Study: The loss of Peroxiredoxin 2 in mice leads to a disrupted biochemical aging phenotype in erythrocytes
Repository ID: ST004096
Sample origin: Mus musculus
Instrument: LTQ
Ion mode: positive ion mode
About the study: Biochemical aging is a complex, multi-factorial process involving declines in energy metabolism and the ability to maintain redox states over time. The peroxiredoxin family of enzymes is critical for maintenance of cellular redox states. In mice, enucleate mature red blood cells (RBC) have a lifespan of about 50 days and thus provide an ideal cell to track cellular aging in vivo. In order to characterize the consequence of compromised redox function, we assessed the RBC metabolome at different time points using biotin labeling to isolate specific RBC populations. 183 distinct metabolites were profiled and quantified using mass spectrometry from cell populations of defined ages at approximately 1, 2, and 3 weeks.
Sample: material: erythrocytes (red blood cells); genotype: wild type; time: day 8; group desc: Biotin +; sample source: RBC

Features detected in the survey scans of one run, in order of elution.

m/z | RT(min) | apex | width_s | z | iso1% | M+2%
370.4 | 0.29 | 7.4e3 | 14 | - | - | -
394.4 | 0.39 | 1.3e4 | 12 | - | - | -
139.0 | 0.53 | 3.6e4 | 5 | - | - | -
179.0 | 0.53 | 2.2e4 | 5 | - | - | -
138.2 | 0.53 | 2.2e4 | 4 | - | - | -
166.9 | 0.54 | 5.8e4 | 4 | - | - | -
164.9 | 0.54 | 5.5e4 | 4 | - | - | -
132.3 | 0.54 | 1.0e4 | 4 | - | - | -
234.1 | 0.55 | 3.8e4 | 4 | - | - | -
150.3 | 0.55 | 3.3e4 | 4 | - | - | -
120.1 | 0.55 | 1.5e4 | 4 | - | - | -
340.9 | 0.58 | 1.2e4 | 2 | - | - | -
239.2 | 0.58 | 1.9e4 | 6 | - | - | -
289.0 | 0.58 | 1.4e4 | 2 | - | - | -
273.0 | 0.58 | 1.3e4 | 3 | - | - | -
356.8 | 0.58 | 1.2e4 | 3 | - | - | -
305.0 | 0.58 | 1.0e4 | 2 | - | - | -
560.6 | 0.58 | 9.7e3 | 1 | - | - | -
508.6 | 0.58 | 9.3e3 | 3 | - | - | -
424.8 | 0.58 | 8.2e3 | 3 | - | - | -
440.6 | 0.58 | 8.1e3 | 2 | - | - | -
335.1 | 0.58 | 7.8e3 | 5 | - | - | -
628.6 | 0.58 | 7.5e3 | 4 | - | - | -
372.8 | 0.59 | 1.0e4 | 2 | - | - | -
508.8 | 0.59 | 8.8e3 | 3 | - | - | -
253.1 | 0.59 | 6.9e3 | 7 | - | - | -
430.8 | 0.60 | 3.7e4 | 4 | - | - | -
157.1 | 0.60 | 3.0e4 | 6 | - | - | -
298.2 | 0.60 | 3.0e4 | 5 | - | - | -
301.2 | 0.60 | 1.5e4 | 7 | - | - | -
141.2 | 0.60 | 1.5e4 | 8 | - | - | -
380.8 | 0.60 | 1.2e4 | 4 | - | - | -
660.4 | 0.60 | 7.5e3 | 3 | - | - | -
173.1 | 0.60 | 3.5e4 | 13 | - | - | -
136.3 | 0.60 | 2.2e4 | 7 | - | - | -
255.1 | 0.60 | 1.6e4 | 4 | - | - | -
736.7 | 0.60 | 1.1e4 | 4 | - | - | -
344.1 | 0.61 | 1.7e4 | 1 | - | - | -
903.6 | 0.61 | 1.5e4 | 3 | - | - | -
601.7 | 0.61 | 1.0e4 | 2 | - | - | -
736.5 | 0.62 | 1.8e4 | 3 | 1 | 18 | -
953.6 | 0.62 | 1.1e4 | 3 | - | - | -
740.5 | 0.62 | 9.7e3 | 4 | - | - | -
718.6 | 0.62 | 3.5e4 | 4 | - | - | -
417.3 | 0.62 | 3.5e4 | 5 | - | - | -
498.7 | 0.62 | 2.6e4 | 5 | - | - | -
715.5 | 0.62 | 2.4e4 | 2 | - | - | -
786.5 | 0.62 | 2.1e4 | 3 | 1 | 19 | -
970.4 | 0.62 | 1.7e4 | 2 | - | - | -
808.5 | 0.62 | 1.6e4 | 2 | - | - | -
675.7 | 0.62 | 1.3e4 | 3 | - | - | -
893.6 | 0.62 | 1.2e4 | 2 | - | - | -
346.5 | 0.62 | 1.2e4 | 2 | - | - | -
658.7 | 0.62 | 1.1e4 | 3 | - | - | -
678.6 | 0.62 | 9.6e3 | 2 | - | - | -
850.4 | 0.63 | 5.9e4 | 3 | 1 | 33 | -
798.4 | 0.63 | 4.4e4 | 2 | 1 | 27 | -
902.4 | 0.63 | 4.2e4 | 2 | - | - | -
290.8 | 0.63 | 3.9e4 | 4 | - | - | -
870.5 | 0.63 | 3.4e4 | 2 | - | - | -
707.4 | 0.63 | 2.6e4 | 2 | 1 | 58 | -
566.7 | 0.63 | 2.2e4 | 5 | - | - | -
934.3 | 0.63 | 2.1e4 | 3 | - | - | -
623.6 | 0.63 | 2.0e4 | 3 | 1 | 54 | -
634.6 | 0.63 | 1.8e4 | 4 | 1 | 62 | -
127.1 | 0.63 | 1.8e4 | 10 | - | - | -
673.6 | 0.63 | 1.7e4 | 3 | - | - | -
672.5 | 0.63 | 1.7e4 | 3 | - | - | -
884.5 | 0.63 | 1.7e4 | 2 | - | - | -
724.6 | 0.63 | 1.4e4 | 2 | - | - | -
741.5 | 0.63 | 1.4e4 | 2 | - | - | -
814.4 | 0.63 | 1.4e4 | 3 | 1 | 39 | -
842.7 | 0.63 | 1.3e4 | 3 | - | - | -
860.6 | 0.63 | 1.3e4 | 2 | 1 | 69 | 19
877.6 | 0.63 | 1.3e4 | 2 | 1 | 69 | -
770.6 | 0.63 | 1.2e4 | 2 | - | - | -
444.8 | 0.63 | 1.2e4 | 4 | - | - | -
793.7 | 0.63 | 1.1e4 | 2 | 1 | 60 | -
824.5 | 0.63 | 1.1e4 | 2 | - | - | -
844.8 | 0.63 | 8.6e3 | 2 | - | - | -
922.5 | 0.63 | 8.5e3 | 2 | - | - | -
804.5 | 0.63 | 7.9e3 | 4 | - | - | -
555.3 | 0.63 | 7.7e3 | 2 | - | - | -
979.6 | 0.63 | 7.3e3 | 2 | - | - | -
834.4 | 0.64 | 5.8e4 | 3 | 1 | 45 | -
632.6 | 0.64 | 5.7e4 | 3 | 1 | 24 | -
886.4 | 0.64 | 5.7e4 | 3 | - | - | -
716.5 | 0.64 | 5.6e4 | 3 | 1 | 18 | -
564.6 | 0.64 | 5.4e4 | 2 | 1 | 21 | -
616.6 | 0.64 | 5.3e4 | 3 | 1 | 21 | 14
818.5 | 0.64 | 5.1e4 | 3 | 1 | 21 | -
648.6 | 0.64 | 5.1e4 | 2 | 1 | 49 | -
580.6 | 0.64 | 4.9e4 | 2 | 1 | 38 | -
276.9 | 0.64 | 4.8e4 | 3 | - | - | -
510.6 | 0.64 | 4.8e4 | 3 | 1 | 22 | -
700.5 | 0.64 | 4.6e4 | 3 | 1 | 30 | 22
730.5 | 0.64 | 4.6e4 | 2 | 1 | 29 | -
684.6 | 0.64 | 4.4e4 | 2 | - | - | -
802.5 | 0.64 | 4.3e4 | 4 | - | - | -
662.5 | 0.64 | 4.3e4 | 2 | - | - | -
650.6 | 0.64 | 3.8e4 | 4 | 1 | 31 | -
732.5 | 0.64 | 3.7e4 | 2 | - | - | -
852.4 | 0.64 | 3.6e4 | 2 | - | - | -
768.5 | 0.64 | 3.6e4 | 3 | - | - | -
918.4 | 0.64 | 3.6e4 | 2 | 1 | 55 | -
784.4 | 0.64 | 3.6e4 | 3 | 1 | 36 | -
512.6 | 0.64 | 3.5e4 | 2 | 1 | 14 | -
836.5 | 0.64 | 3.5e4 | 3 | - | - | -
868.5 | 0.64 | 3.1e4 | 2 | - | - | -
664.5 | 0.64 | 3.0e4 | 3 | - | - | -
155.0 | 0.64 | 3.0e4 | 7 | - | - | -
596.5 | 0.64 | 2.9e4 | 3 | - | - | -
428.7 | 0.64 | 2.8e4 | 3 | - | - | -
774.5 | 0.64 | 2.4e4 | 3 | 1 | 52 | -
442.7 | 0.64 | 2.2e4 | 3 | - | - | -
986.4 | 0.64 | 2.1e4 | 2 | - | - | -
622.6 | 0.64 | 2.1e4 | 2 | - | - | -
825.6 | 0.64 | 2.0e4 | 3 | 1 | 80 | -
572.7 | 0.64 | 2.0e4 | 2 | 1 | 40 | -
588.3 | 0.64 | 1.9e4 | 3 | - | - | -
594.5 | 0.64 | 1.9e4 | 3 | 1 | 32 | -
690.5 | 0.64 | 1.9e4 | 3 | - | - | -
920.5 | 0.64 | 1.9e4 | 3 | - | - | -
658.0 | 0.64 | 1.9e4 | 3 | - | - | -
640.6 | 0.64 | 1.8e4 | 2 | 1 | 45 | -
691.6 | 0.64 | 1.8e4 | 2 | 1 | 49 | -
606.4 | 0.64 | 1.7e4 | 3 | - | - | -
528.6 | 0.64 | 1.7e4 | 3 | - | - | -
938.3 | 0.64 | 1.6e4 | 2 | - | - | -
589.4 | 0.64 | 1.6e4 | 2 | - | - | -
748.5 | 0.64 | 1.5e4 | 2 | - | - | -
433.2 | 0.64 | 1.5e4 | 5 | 1 | 23 | -
904.5 | 0.64 | 1.4e4 | 3 | - | - | -
827.6 | 0.64 | 1.4e4 | 2 | - | - | -
742.6 | 0.64 | 1.4e4 | 2 | 1 | 65 | -
807.7 | 0.64 | 1.3e4 | 2 | - | - | -
605.2 | 0.64 | 1.3e4 | 2 | - | - | -
526.6 | 0.64 | 1.3e4 | 2 | - | - | -
936.4 | 0.64 | 1.2e4 | 4 | - | - | -
556.6 | 0.64 | 1.1e4 | 2 | - | - | -
790.7 | 0.64 | 1.1e4 | 2 | - | - | -
612.5 | 0.64 | 1.0e4 | 2 | - | - | -
570.7 | 0.64 | 9.8e3 | 3 | 1 | 59 | -
944.5 | 0.64 | 8.7e3 | 2 | - | - | -
746.2 | 0.64 | 8.5e3 | 2 | - | - | -
330.9 | 0.64 | 8.4e3 | 3 | - | - | -
675.0 | 0.64 | 7.9e3 | 3 | - | - | -
888.5 | 0.64 | 7.8e3 | 3 | - | - | -
739.5 | 0.64 | 7.8e3 | 2 | - | - | -
887.8 | 0.64 | 7.4e3 | 2 | - | - | -
988.4 | 0.64 | 7.3e3 | 2 | - | - | -
830.3 | 0.64 | 7.1e3 | 3 | - | - | -
362.8 | 0.64 | 4.1e4 | 5 | - | - | -
800.5 | 0.64 | 3.7e4 | 3 | - | - | -
668.6 | 0.64 | 2.8e4 | 5 | 1 | 26 | -
867.6 | 0.64 | 2.5e4 | 3 | - | - | -
758.5 | 0.64 | 2.2e4 | 3 | - | - | -
554.7 | 0.64 | 2.0e4 | 3 | - | - | -
689.5 | 0.64 | 1.8e4 | 1 | - | - | -
588.7 | 0.64 | 1.6e4 | 2 | - | - | -
674.6 | 0.64 | 1.6e4 | 2 | - | - | -
555.8 | 0.64 | 1.6e4 | 3 | - | - | -
652.7 | 0.64 | 1.5e4 | 2 | - | - | -
756.5 | 0.64 | 1.4e4 | 2 | - | - | -
788.3 | 0.64 | 1.3e4 | 2 | - | - | -
706.4 | 0.64 | 1.3e4 | 2 | - | - | -
229.1 | 0.64 | 1.3e4 | 6 | - | - | -
583.8 | 0.64 | 1.1e4 | 3 | - | - | -
605.7 | 0.64 | 1.1e4 | 2 | - | - | -
607.9 | 0.64 | 1.1e4 | 2 | - | - | -
710.9 | 0.64 | 1.1e4 | 2 | - | - | -
760.5 | 0.64 | 1.1e4 | 3 | - | - | -
584.7 | 0.64 | 1.0e4 | 2 | - | - | -
810.7 | 0.64 | 9.3e3 | 2 | - | - | -
772.6 | 0.64 | 9.2e3 | 2 | - | - | -
505.7 | 0.64 | 9.2e3 | 2 | - | - | -
639.8 | 0.64 | 8.7e3 | 3 | - | - | -
894.7 | 0.64 | 8.5e3 | 3 | - | - | -
621.7 | 0.64 | 8.3e3 | 2 | - | - | -
883.4 | 0.64 | 8.1e3 | 1 | - | - | -
822.5 | 0.64 | 7.8e3 | 2 | - | - | -
482.9 | 0.64 | 7.3e3 | 3 | - | - | -
727.6 | 0.64 | 7.1e3 | 3 | - | - | -
487.8 | 0.64 | 7.1e3 | 3 | - | - | -
952.5 | 0.64 | 6.9e3 | 3 | - | - | -
220.1 | 0.65 | 4.5e4 | 1 | - | - | -
213.2 | 0.65 | 2.5e4 | 1 | - | - | -
161.2 | 0.65 | 2.1e4 | 1 | - | - | -
178.1 | 0.65 | 2.0e4 | 2 | - | - | -
384.8 | 0.65 | 1.8e4 | 2 | - | - | -
575.5 | 0.65 | 1.3e4 | 2 | 1 | 45 | -
537.6 | 0.65 | 1.2e4 | 3 | 1 | 50 | -
362.0 | 0.65 | 1.2e4 | 2 | - | - | -
520.6 | 0.65 | 1.2e4 | 1 | 1 | 53 | -
297.0 | 0.65 | 1.1e4 | 2 | - | - | -
523.6 | 0.65 | 1.1e4 | 2 | - | - | -
333.0 | 0.65 | 1.1e4 | 2 | - | - | -
507.8 | 0.65 | 1.1e4 | 2 | - | - | -
491.8 | 0.65 | 1.0e4 | 1 | - | - | -
235.1 | 0.65 | 1.0e4 | 3 | - | - | -
659.5 | 0.65 | 1.0e4 | 3 | - | - | -
436.8 | 0.65 | 9.8e3 | 2 | - | - | -
543.4 | 0.65 | 9.5e3 | 3 | - | - | -
591.8 | 0.65 | 8.2e3 | 4 | - | - | -
304.0 | 0.65 | 8.1e3 | 2 | - | - | -
557.5 | 0.65 | 7.8e3 | 2 | - | - | -
654.7 | 0.65 | 7.6e3 | 3 | - | - | -
567.7 | 0.65 | 7.5e3 | 2 | - | - | -
399.1 | 0.65 | 5.9e4 | 1 | - | - | -
128.1 | 0.65 | 4.8e4 | 1 | - | - | -
156.1 | 0.65 | 4.2e4 | 2 | - | - | -
166.1 | 0.65 | 2.7e4 | 2 | - | - | -
271.9 | 0.65 | 2.0e4 | 2 | - | - | -
305.0 | 0.65 | 1.9e4 | 1 | - | - | -
144.1 | 0.65 | 1.8e4 | 2 | - | - | -
112.1 | 0.65 | 1.2e4 | 1 | - | - | -
389.1 | 0.65 | 1.0e4 | 2 | - | - | -
418.9 | 0.65 | 9.6e3 | 1 | 1 | 37 | -
365.9 | 0.65 | 7.6e3 | 1 | - | - | -
143.1 | 0.66 | 6.4e4 | 1 | - | - | -
164.1 | 0.66 | 5.8e4 | 1 | - | - | -
293.0 | 0.66 | 3.7e4 | 2 | - | - | -
238.1 | 0.66 | 3.1e4 | 2 | - | - | -
283.0 | 0.66 | 2.6e4 | 3 | - | - | -
299.0 | 0.66 | 2.2e4 | 2 | 1 | 26 | -
215.0 | 0.66 | 2.2e4 | 2 | - | - | -
254.0 | 0.66 | 1.8e4 | 2 | - | - | -
165.2 | 0.66 | 1.5e4 | 2 | - | - | -
380.3 | 0.66 | 1.4e4 | 2 | - | - | -
241.1 | 0.66 | 1.3e4 | 3 | - | - | -
321.0 | 0.66 | 1.3e4 | 3 | - | - | -
351.1 | 0.66 | 1.2e4 | 2 | - | - | -
142.2 | 0.66 | 1.2e4 | 2 | - | - | -
271.1 | 0.66 | 1.2e4 | 2 | - | - | -
443.7 | 0.66 | 1.1e4 | 1 | - | - | -
407.9 | 0.66 | 1.1e4 | 1 | - | - | -
429.9 | 0.66 | 1.1e4 | 1 | - | - | -
240.3 | 0.66 | 1.0e4 | 3 | - | - | -
273.0 | 0.66 | 9.6e3 | 8 | - | - | -
315.0 | 0.66 | 9.2e3 | 3 | - | - | -
216.1 | 0.67 | 5.8e4 | 2 | - | - | -
132.2 | 0.67 | 5.7e4 | 2 | - | - | -
307.9 | 0.67 | 5.6e4 | 1 | - | - | -
309.1 | 0.67 | 4.5e4 | 2 | 1 | 21 | -
126.1 | 0.67 | 4.5e4 | 1 | - | - | -
276.4 | 0.67 | 4.3e4 | 2 | - | - | -
217.1 | 0.67 | 3.3e4 | 5 | - | - | -
427.8 | 0.67 | 2.9e4 | 3 | - | - | -
224.0 | 0.67 | 2.1e4 | 3 | - | - | -
525.9 | 0.67 | 1.6e4 | 3 | - | - | -
334.9 | 0.67 | 1.5e4 | 3 | - | - | -
383.0 | 0.67 | 1.3e4 | 2 | - | - | -
392.0 | 0.67 | 1.3e4 | 4 | - | - | -
320.2 | 0.67 | 1.3e4 | 2 | - | - | -
350.0 | 0.67 | 8.7e3 | 1 | - | - | -
569.7 | 0.67 | 8.1e3 | 2 | - | - | -
225.1 | 0.67 | 5.3e4 | 2 | - | - | -
228.1 | 0.67 | 5.3e4 | 2 | - | - | -
307.0 | 0.67 | 5.0e4 | 2 | - | - | -
412.8 | 0.67 | 4.0e4 | 2 | - | - | -
312.9 | 0.67 | 3.4e4 | 2 | - | - | -
221.0 | 0.67 | 2.9e4 | 4 | - | - | -
197.1 | 0.67 | 2.8e4 | 8 | - | - | -
184.1 | 0.67 | 2.4e4 | 3 | - | - | -
267.1 | 0.67 | 2.1e4 | 3 | - | - | -
302.7 | 0.67 | 2.1e4 | 2 | - | - | -
306.2 | 0.67 | 1.8e4 | 2 | - | - | -
130.3 | 0.67 | 1.8e4 | 9 | - | - | -
570.7 | 0.67 | 1.2e4 | 2 | - | - | -
292.0 | 0.67 | 1.2e4 | 2 | - | - | -
411.2 | 0.67 | 1.2e4 | 2 | - | - | -
470.9 | 0.67 | 1.1e4 | 3 | - | - | -
428.1 | 0.67 | 9.3e3 | 5 | - | - | -
427.0 | 0.67 | 7.4e3 | 2 | - | - | -
261.0 | 0.68 | 6.5e4 | 4 | 1 | 15 | 27
447.8 | 0.68 | 4.8e4 | 2 | - | - | -
383.8 | 0.68 | 4.4e4 | 2 | - | - | -
284.3 | 0.68 | 3.9e4 | 3 | - | - | -
200.4 | 0.68 | 2.4e4 | 2 | - | - | -
251.1 | 0.68 | 1.5e4 | 4 | - | - | -
131.0 | 0.69 | 5.7e4 | 4 | - | - | -
187.2 | 0.69 | 5.4e4 | 4 | - | - | -
219.2 | 0.69 | 5.1e4 | 2 | - | - | -
355.0 | 0.69 | 2.7e4 | 3 | - | - | -
372.8 | 0.69 | 2.0e4 | 3 | - | - | -
337.1 | 0.69 | 1.5e4 | 2 | - | - | -
334.4 | 0.69 | 1.1e4 | 4 | - | - | -
201.2 | 0.69 | 6.1e4 | 3 | - | - | -
248.1 | 0.69 | 4.8e4 | 3 | 1 | 17 | 14
370.8 | 0.69 | 2.0e4 | 4 | - | - | -
233.0 | 0.69 | 1.2e4 | 6 | - | - | -
247.5 | 0.70 | 2.3e4 | 2 | - | - | -
300.0 | 0.71 | 6.9e3 | 3 | - | - | -
345.9 | 0.72 | 1.7e4 | 2 | 1 | 24 | -
292.1 | 0.72 | 7.4e3 | 2 | - | - | -
113.1 | 0.73 | 1.1e4 | 8 | - | - | -
138.1 | 0.74 | 5.2e4 | 2 | - | - | -
454.9 | 0.74 | 3.1e4 | 3 | 1 | 19 | 8
373.3 | 0.74 | 2.9e4 | 7 | - | - | -
323.1 | 0.74 | 2.1e4 | 3 | - | - | -
379.2 | 0.74 | 1.6e4 | 4 | 1 | 35 | -
454.0 | 0.74 | 1.0e4 | 2 | - | - | -
378.2 | 0.74 | 8.0e3 | 3 | - | - | -
272.1 | 0.75 | 1.9e4 | 4 | - | - | -
279.0 | 0.76 | 5.2e4 | 16 | 1 | 26 | -
162.1 | 0.76 | 5.1e4 | 2 | - | - | -
303.0 | 0.76 | 1.5e4 | 3 | - | - | -
244.1 | 0.76 | 2.0e4 | 2 | - | - | -
310.1 | 0.76 | 1.5e4 | 5 | 1 | 35 | -
370.3 | 0.76 | 1.4e4 | 4 | - | - | -
372.1 | 0.76 | 8.4e3 | 7 | - | - | -
302.3 | 0.76 | 8.3e3 | 3 | - | - | -
245.1 | 0.77 | 9.3e3 | 11 | - | - | -
394.3 | 0.78 | 1.6e4 | 15 | - | - | -
369.3 | 0.79 | 3.1e4 | 8 | - | - | -
344.7 | 0.79 | 2.8e4 | 2 | - | - | -
144.1 | 0.79 | 2.6e4 | 3 | - | - | -
268.1 | 0.79 | 1.4e4 | 3 | - | - | -
252.1 | 0.79 | 1.3e4 | 3 | - | - | -
686.0 | 0.79 | 1.2e4 | 2 | 1 | 39 | -
684.1 | 0.79 | 8.6e3 | 2 | 1 | 23 | -
296.1 | 0.81 | 1.1e4 | 4 | - | - | -
246.1 | 0.82 | 4.5e4 | 5 | 1 | 20 | -
346.0 | 0.82 | 2.5e4 | 3 | - | - | -
175.1 | 0.83 | 3.9e4 | 3 | - | - | -
222.1 | 0.83 | 1.2e4 | 4 | - | - | -
430.9 | 0.83 | 8.4e3 | 2 | - | - | -
335.1 | 0.84 | 6.3e4 | 2 | - | - | -
269.0 | 0.84 | 2.8e4 | 2 | - | - | -
308.9 | 0.85 | 1.7e4 | 3 | - | - | -
292.0 | 0.85 | 1.4e4 | 3 | - | - | -
314.1 | 0.85 | 9.8e3 | 4 | - | - | -
176.2 | 0.85 | 9.5e3 | 5 | - | - | -
297.1 | 0.85 | 7.4e3 | 5 | - | - | -
315.1 | 0.85 | 1.3e4 | 8 | - | - | -
329.9 | 0.85 | 1.1e4 | 5 | - | - | -
293.1 | 0.86 | 2.1e4 | 6 | - | - | -
235.1 | 0.86 | 1.1e4 | 13 | - | - | -
336.1 | 0.88 | 1.5e4 | 6 | - | - | -
577.9 | 0.88 | 9.9e3 | 3 | 1 | 14 | -
278.1 | 0.89 | 5.1e4 | 2 | - | - | -
337.0 | 0.89 | 7.0e3 | 6 | - | - | -
248.1 | 0.91 | 1.5e4 | 3 | - | - | -
249.1 | 0.93 | 4.3e4 | 2 | 1 | 17 | -
437.2 | 0.94 | 7.6e3 | 2 | - | - | -
487.1 | 0.96 | 1.2e4 | 2 | 1 | 18 | 16
277.1 | 0.96 | 1.2e4 | 5 | - | - | -
146.1 | 0.97 | 1.1e4 | 4 | - | - | -
216.2 | 0.97 | 9.8e3 | 17 | - | - | -
411.2 | 0.97 | 7.3e3 | 5 | 1 | 42 | -
162.1 | 0.99 | 2.1e4 | 2 | - | - | -
218.1 | 1.00 | 2.2e4 | 3 | - | - | -
224.1 | 1.00 | 1.8e4 | 3 | - | - | -
240.1 | 1.00 | 8.5e3 | 3 | - | - | -
274.1 | 1.00 | 7.5e3 | 3 | - | - | -
484.3 | 1.00 | 3.8e4 | 4 | 1 | 30 | 10
256.2 | 1.00 | 1.0e4 | 14 | - | - | -
428.0 | 1.01 | 3.0e4 | 10 | - | - | -
212.1 | 1.01 | 1.1e4 | 3 | - | - | -
130.1 | 1.03 | 3.4e4 | 2 | - | - | -
606.9 | 1.04 | 1.3e4 | 9 | - | - | -
437.1 | 1.04 | 7.6e3 | 2 | 1 | 20 | -
429.1 | 1.04 | 7.1e3 | 10 | - | - | -
409.1 | 1.05 | 2.3e4 | 2 | 1 | 26 | -
526.9 | 1.06 | 2.8e4 | 9 | - | - | -
487.1 | 1.06 | 1.3e4 | 2 | 1 | 22 | -
178.0 | 1.07 | 1.3e4 | 15 | - | - | -
563.7 | 1.09 | 3.2e4 | 2 | 1 | 11 | -
192.1 | 1.09 | 2.6e4 | 2 | - | - | -
535.3 | 1.09 | 2.0e4 | 2 | - | - | -
229.3 | 1.09 | 1.8e4 | 2 | - | - | -
356.9 | 1.09 | 1.6e4 | 3 | - | - | -
275.9 | 1.09 | 1.2e4 | 2 | - | - | -
318.0 | 1.09 | 1.1e4 | 2 | - | - | -
355.9 | 1.09 | 1.1e4 | 3 | - | - | -
317.3 | 1.09 | 8.4e3 | 4 | - | - | -
368.1 | 1.09 | 7.1e3 | 2 | - | - | -
596.5 | 1.09 | 7.0e3 | 3 | - | - | -
332.1 | 1.09 | 6.9e3 | 4 | - | - | -
229.9 | 1.09 | 3.1e4 | 2 | - | - | -
208.0 | 1.09 | 1.6e4 | 3 | - | - | -
563.1 | 1.09 | 1.4e4 | 3 | - | - | -
236.0 | 1.09 | 1.3e4 | 3 | - | - | -
359.0 | 1.09 | 1.0e4 | 2 | - | - | -
694.8 | 1.10 | 6.7e4 | 1 | 1 | 17 | -
158.2 | 1.10 | 2.6e4 | 2 | - | - | -
281.2 | 1.10 | 1.2e4 | 3 | 1 | 22 | -
267.3 | 1.10 | 8.5e3 | 2 | - | - | -
279.8 | 1.11 | 4.4e4 | 2 | - | - | -
247.1 | 1.11 | 2.9e4 | 2 | - | - | -
325.3 | 1.11 | 1.5e4 | 4 | - | - | -
398.8 | 1.11 | 1.2e4 | 1 | - | - | -
322.0 | 1.11 | 8.2e3 | 5 | - | - | -
222.0 | 1.11 | 2.3e4 | 4 | - | - | -
108.1 | 1.11 | 2.1e4 | 3 | - | - | -
212.1 | 1.11 | 1.2e4 | 4 | - | - | -
193.1 | 1.11 | 1.2e4 | 5 | - | - | -
109.1 | 1.11 | 8.3e3 | 3 | - | - | -
244.0 | 1.11 | 8.2e3 | 4 | - | - | -
570.8 | 1.11 | 7.1e3 | 3 | 1 | 40 | -
